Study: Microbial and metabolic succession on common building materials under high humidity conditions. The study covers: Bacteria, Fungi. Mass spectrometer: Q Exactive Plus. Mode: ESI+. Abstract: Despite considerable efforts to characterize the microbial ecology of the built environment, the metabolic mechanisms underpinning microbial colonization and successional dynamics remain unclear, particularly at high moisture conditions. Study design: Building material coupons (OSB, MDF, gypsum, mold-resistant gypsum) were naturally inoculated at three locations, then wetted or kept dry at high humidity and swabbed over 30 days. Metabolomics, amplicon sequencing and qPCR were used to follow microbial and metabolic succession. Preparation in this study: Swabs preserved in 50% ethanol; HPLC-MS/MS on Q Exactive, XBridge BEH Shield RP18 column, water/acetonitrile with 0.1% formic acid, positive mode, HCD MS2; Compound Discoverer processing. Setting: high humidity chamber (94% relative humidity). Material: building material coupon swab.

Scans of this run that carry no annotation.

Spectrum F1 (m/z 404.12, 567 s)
mass,I(rel)
149.0468,100
151.0264,61
97.0302,35
150.0470,29
361.2448,17
151.0442,16
360.2418,15
152.0266,15
362.2371,10
397.3052,9
89.9721,9
243.9094,8
65.8844,8
167.0572,7

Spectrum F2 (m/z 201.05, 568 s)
mass,I(rel)
108.0463,100
175.0342,81
89.9763,25
113.8739,23
149.8586,22
72.8780,20
161.8902,19
76.0490,19
62.9070,17

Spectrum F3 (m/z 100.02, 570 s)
mass,I(rel)
56.9664,100
55.0558,94
83.0873,88
81.0715,31
83.0508,25
59.0506,20
79.0558,19
58.0665,19
71.0507,16
93.0590,8
69.0353,8
59.0619,7
58.0303,6
53.0400,6

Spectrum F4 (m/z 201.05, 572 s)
mass,I(rel)
175.0346,100
108.0461,75
89.9753,18
137.9665,16
72.8797,16
101.9520,15
89.9692,14
57.0715,12
55.0343,12

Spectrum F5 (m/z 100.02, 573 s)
mass,I(rel)
55.0559,100
56.9665,90
83.0872,63
81.0714,29
93.0591,18
83.0508,17
58.0667,11
72.8819,10
79.0556,9
69.0350,8
58.0302,7
68.9951,7

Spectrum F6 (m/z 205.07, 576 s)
mass,I(rel)
149.0252,100
57.0713,27
121.0307,8
72.8788,7
89.9718,7
173.8581,6
65.0401,5
53.9115,5

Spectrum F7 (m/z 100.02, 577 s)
mass,I(rel)
83.0871,100
56.9664,93
55.0558,85
81.0715,25
83.0506,21
69.0350,14
79.0556,14
58.0307,12

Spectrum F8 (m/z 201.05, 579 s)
mass,I(rel)
175.0351,100
108.0460,100
80.0511,23
113.9655,17
137.9657,15
84.9614,12
101.9512,12
95.0191,12
93.0583,11
70.0748,11
55.0553,11

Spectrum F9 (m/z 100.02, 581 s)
mass,I(rel)
56.9664,100
55.0558,97
83.0871,84
58.0667,20
83.0507,18
81.0716,18
59.0507,11
61.9388,9

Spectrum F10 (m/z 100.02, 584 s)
mass,I(rel)
56.9664,100
55.0558,96
83.0872,74
81.0717,29
83.0508,22
59.0506,20
58.0666,16
59.0618,14
93.0589,13
79.0559,8
71.0507,8
58.0302,6
53.0401,6
89.9763,5

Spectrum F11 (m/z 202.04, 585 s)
mass,I(rel)
175.0348,100
108.0463,60
101.9516,31
80.0511,10
131.0618,9
55.0557,8
89.9762,6
137.9660,6
185.0098,6
92.9586,5
72.9384,5
67.0555,5
62.9405,4
52.0432,4

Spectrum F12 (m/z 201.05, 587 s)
mass,I(rel)
108.0461,100
175.0349,50
89.9745,25
78.0632,17

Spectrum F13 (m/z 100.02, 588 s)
mass,I(rel)
56.9664,100
83.0873,82
55.0558,74
81.0716,18
69.0349,12
83.0509,12
93.0596,10
58.0304,9
59.0507,8
71.0506,7
58.0665,7
73.0205,7
67.0986,6

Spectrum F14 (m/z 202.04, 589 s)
mass,I(rel)
175.0342,100
108.0462,80
84.9613,17
157.0517,10
101.9517,9
113.8781,9
137.9653,9
81.0710,8
67.0558,7
182.2216,7
149.0961,7
183.2044,6

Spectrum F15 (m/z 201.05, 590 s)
mass,I(rel)
108.0462,100
175.0345,51
80.0510,13
89.9750,9
101.9514,9
78.8899,8
66.0154,8

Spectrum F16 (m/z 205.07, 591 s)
mass,I(rel)
149.0252,100
57.0713,26
121.0303,15
85.0300,4
56.9664,4
65.0401,4
93.0352,4
74.9381,4

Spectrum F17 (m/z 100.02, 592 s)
mass,I(rel)
56.9664,100
55.0558,95
83.0873,85
81.0716,30
59.0507,16
69.0352,12
93.0591,11
71.0508,10
58.0667,9
83.0507,9
89.9785,9
59.0620,7
53.0402,7

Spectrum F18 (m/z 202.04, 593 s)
mass,I(rel)
175.0345,100
108.0459,72
101.9514,17
113.8732,12
72.8816,12
95.9379,10

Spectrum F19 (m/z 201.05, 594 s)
mass,I(rel)
108.0462,100
175.0349,30
89.9758,21
81.0726,17
58.9565,16
113.8734,15
104.0366,14

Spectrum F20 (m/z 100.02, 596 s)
mass,I(rel)
56.9664,100
55.0557,84
83.0873,78
83.0511,17

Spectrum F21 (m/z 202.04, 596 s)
mass,I(rel)
175.0347,100
108.0462,82
80.0511,19
101.9516,9
84.9612,8
137.9660,7
116.9651,7
129.0202,6
157.0515,6
161.0139,6
131.0621,5
152.0266,5
56.9482,4
65.0065,4

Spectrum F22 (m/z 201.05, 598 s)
mass,I(rel)
108.0461,100
175.0345,69
113.8751,12
80.0515,10
101.9515,9
69.0714,9
89.9765,9
71.0869,7

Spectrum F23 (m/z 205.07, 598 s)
mass,I(rel)
149.0248,100
57.0713,30
121.0303,12
141.9835,5
113.8773,5
111.0453,5
75.0084,4
60.9341,4

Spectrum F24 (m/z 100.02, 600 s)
mass,I(rel)
56.9664,100
55.0559,65
83.0873,57
81.0717,10
83.0509,10
72.8813,9
89.9754,9
59.0507,8
58.0667,8
75.0053,7

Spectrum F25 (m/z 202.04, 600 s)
mass,I(rel)
175.0347,100
108.0462,86
84.9614,11
101.9516,11
137.9654,9
157.0512,8
80.0510,8
185.8118,6
114.9581,6
115.0412,6
153.9812,6
90.8840,5

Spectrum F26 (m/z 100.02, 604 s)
mass,I(rel)
56.9664,100
55.0558,78
83.0872,66
81.0716,23
93.0589,18
83.0508,16
59.0506,14
58.0665,13
69.0350,10
59.0619,9
58.0302,6
79.0559,5
81.0588,5
53.0400,4

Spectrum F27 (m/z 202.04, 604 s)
mass,I(rel)
108.0461,100
175.0345,97
101.9514,27
84.9612,27
131.0622,12
161.0146,11
157.0517,11
80.0512,10
160.9921,8
113.9657,8
137.9653,8
67.0556,7
69.0711,7
133.0505,7

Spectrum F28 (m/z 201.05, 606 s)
mass,I(rel)
108.0463,100
175.0351,32
88.0775,18
166.8073,18
89.9774,16
65.8933,12

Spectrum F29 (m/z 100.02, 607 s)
mass,I(rel)
83.0873,100
56.9663,89
55.0557,72
59.0507,18
72.8767,16
81.0715,15
59.9426,10

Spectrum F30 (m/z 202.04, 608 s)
mass,I(rel)
108.0461,100
175.0345,68
89.9745,23
176.8787,19
161.0149,18
140.8603,15
96.9075,15
137.1160,14

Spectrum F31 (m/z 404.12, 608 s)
mass,I(rel)
167.0721,100
149.0468,91
151.0261,38
361.2427,33
150.0478,15
97.0299,14
362.2472,10
193.0871,8
285.3434,7
399.9018,7
352.9637,7
182.7765,7
103.0565,6
72.8819,6

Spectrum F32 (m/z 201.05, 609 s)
mass,I(rel)
108.0460,100
175.0349,33
176.9193,17
72.8804,13
76.1045,13
66.9009,12
53.0161,10

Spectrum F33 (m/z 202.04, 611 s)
mass,I(rel)
108.0461,100
175.0346,72
80.0508,14
72.8785,12
101.9514,11
67.9592,11
113.8716,10
66.0625,8
58.8932,7

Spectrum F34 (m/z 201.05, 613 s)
mass,I(rel)
108.0462,100
175.0346,41
80.0514,10
88.0775,7
57.0714,7
113.8766,7
89.9771,6
101.9521,6
81.0719,5
102.0936,5
188.2028,5
119.8809,4
74.0981,4
54.9928,4

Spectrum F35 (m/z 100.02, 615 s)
mass,I(rel)
56.9664,100
55.0558,69
83.0871,62
81.0713,14
93.0590,11
83.0507,10
92.8904,9
92.9807,8
60.9733,8

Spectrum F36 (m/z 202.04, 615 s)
mass,I(rel)
108.0462,100
175.0348,86
113.8722,16
89.9737,16
131.0617,16
101.9513,14
145.9374,12
73.9526,11
109.1286,11
68.9266,11
52.9222,9

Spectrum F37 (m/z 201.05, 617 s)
mass,I(rel)
108.0462,100
175.0345,50
80.0512,15
88.0774,11
57.0713,10
156.0835,9
67.0558,9
137.9667,9
184.0770,9
113.8761,9
161.8408,8
74.0616,8
89.9746,7
55.0557,7

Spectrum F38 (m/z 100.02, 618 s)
mass,I(rel)
56.9664,100
55.0558,75
83.0872,71
93.0589,27
83.0509,23
81.0715,20
58.0667,19
59.0508,18
59.0618,14
69.0350,12
79.0559,5
71.0508,5
81.0588,5
72.0823,4

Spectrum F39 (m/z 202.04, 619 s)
mass,I(rel)
108.0462,100
175.0352,82
80.0514,22
84.9613,18
72.8812,16
102.0710,13
66.0097,12
119.9632,12

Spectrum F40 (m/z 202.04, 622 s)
mass,I(rel)
108.0463,100
175.0345,85
80.0511,15
101.9516,13
109.0497,11
72.8813,10
175.1515,9
53.0682,6

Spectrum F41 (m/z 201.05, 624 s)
mass,I(rel)
108.0462,100
175.0350,32
80.0509,24
113.8791,6
101.9514,5
113.9656,4
88.0767,4
137.9658,4
89.9786,4
103.9243,4
184.0775,4
93.0588,3
128.0227,3
69.0714,3

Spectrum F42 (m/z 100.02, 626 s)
mass,I(rel)
55.0558,100
83.0872,95
56.9664,93
93.0591,43
81.0715,26
59.0506,25
83.0507,24
58.0665,23
59.0618,23
81.0588,11
71.0506,9
69.0351,7
80.0508,6
58.0302,6

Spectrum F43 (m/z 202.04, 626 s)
mass,I(rel)
108.0462,100
175.0344,62
101.9516,11
157.0509,10
89.9751,7
50.9528,5

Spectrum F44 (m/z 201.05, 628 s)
mass,I(rel)
108.0463,100
84.9613,12
80.0509,12
113.8784,10
176.9396,9
72.8813,9
89.0935,9
57.0202,7

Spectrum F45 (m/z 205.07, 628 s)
mass,I(rel)
149.0252,100
57.0714,21
121.0305,12
150.0291,5
72.8812,3
93.0351,3
137.1114,3
80.9960,2
60.0002,2
56.9663,2

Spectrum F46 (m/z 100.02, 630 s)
mass,I(rel)
83.0872,100
56.9664,80
55.0558,79
93.0590,34
59.0617,23
59.0506,21
81.0713,21
83.0507,15
58.0665,15
69.0352,8
71.0507,7
81.0589,6
79.0557,5
80.0511,5

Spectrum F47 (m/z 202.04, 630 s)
mass,I(rel)
108.0462,100
175.0346,54
80.0510,24
84.9612,14
109.0492,8
137.9655,7
157.0516,6
114.9501,5
131.0623,5
101.9520,5
93.0590,5
116.9647,5
67.0553,4
184.0776,4

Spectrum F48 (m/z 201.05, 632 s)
mass,I(rel)
108.0462,100
175.0349,38
113.8703,10
80.0513,10
193.2024,9
161.1723,9
66.0912,8
76.9574,8
62.9462,7

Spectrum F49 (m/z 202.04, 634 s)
mass,I(rel)
108.0463,100
175.0348,22
80.0510,12
81.0858,10
72.8802,10
81.0907,9
77.0371,9
89.9756,8

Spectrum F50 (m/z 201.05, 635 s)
mass,I(rel)
108.0461,100
175.0350,34
80.0512,22
88.0772,6
93.0587,5
114.9502,4
184.0782,4
156.0819,4
102.0930,4
137.9659,4
84.9611,4
113.9653,3
57.0713,3
194.0644,3

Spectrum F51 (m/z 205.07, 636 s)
mass,I(rel)
149.0253,100
57.0715,14
113.8761,9
177.7884,9

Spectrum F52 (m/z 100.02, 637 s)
mass,I(rel)
55.0558,100
83.0872,96
56.9664,87
93.0592,51
83.0508,29
59.0507,25
59.0618,23
81.0716,23
58.0669,17
81.0587,9
69.0352,9
79.0561,8
80.0511,5
72.0928,5

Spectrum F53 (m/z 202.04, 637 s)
mass,I(rel)
108.0462,100
175.0344,91
80.0510,34
113.8764,7
72.8781,5

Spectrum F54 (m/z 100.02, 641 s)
mass,I(rel)
55.0559,100
83.0873,78
56.9664,63
59.0505,35
93.0591,30
58.0665,15
59.0619,13
83.0511,13
81.0715,12
58.0300,8
81.0590,7

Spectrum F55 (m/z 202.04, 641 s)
mass,I(rel)
108.0463,100
175.0350,88
113.8744,25
72.8784,25
89.9766,23
80.9752,19
89.9711,19

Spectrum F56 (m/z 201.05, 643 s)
mass,I(rel)
108.0462,100
175.0351,15
80.0510,8
113.8770,8
57.0714,7
96.9400,6
72.8816,6
58.9412,4

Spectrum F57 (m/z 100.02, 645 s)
mass,I(rel)
55.0557,100
83.0872,95
93.0590,80
56.9663,35
83.0509,16
81.0714,15
69.8798,15
59.0507,13

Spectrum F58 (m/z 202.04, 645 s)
mass,I(rel)
108.0462,100
175.0346,72
89.9783,12
81.0712,9
113.8786,9
133.1110,7
68.0625,7

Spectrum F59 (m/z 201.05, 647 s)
mass,I(rel)
108.0462,100
113.8790,17
183.9394,14
73.0470,12
53.9798,10

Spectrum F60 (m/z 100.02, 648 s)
mass,I(rel)
55.0558,100
83.0872,78
56.9663,44
93.0589,35
81.0716,27
58.0667,15
59.0507,10
83.0509,10
81.0591,9
69.0349,9
89.9770,8
79.0557,7
58.0304,7
63.0714,6
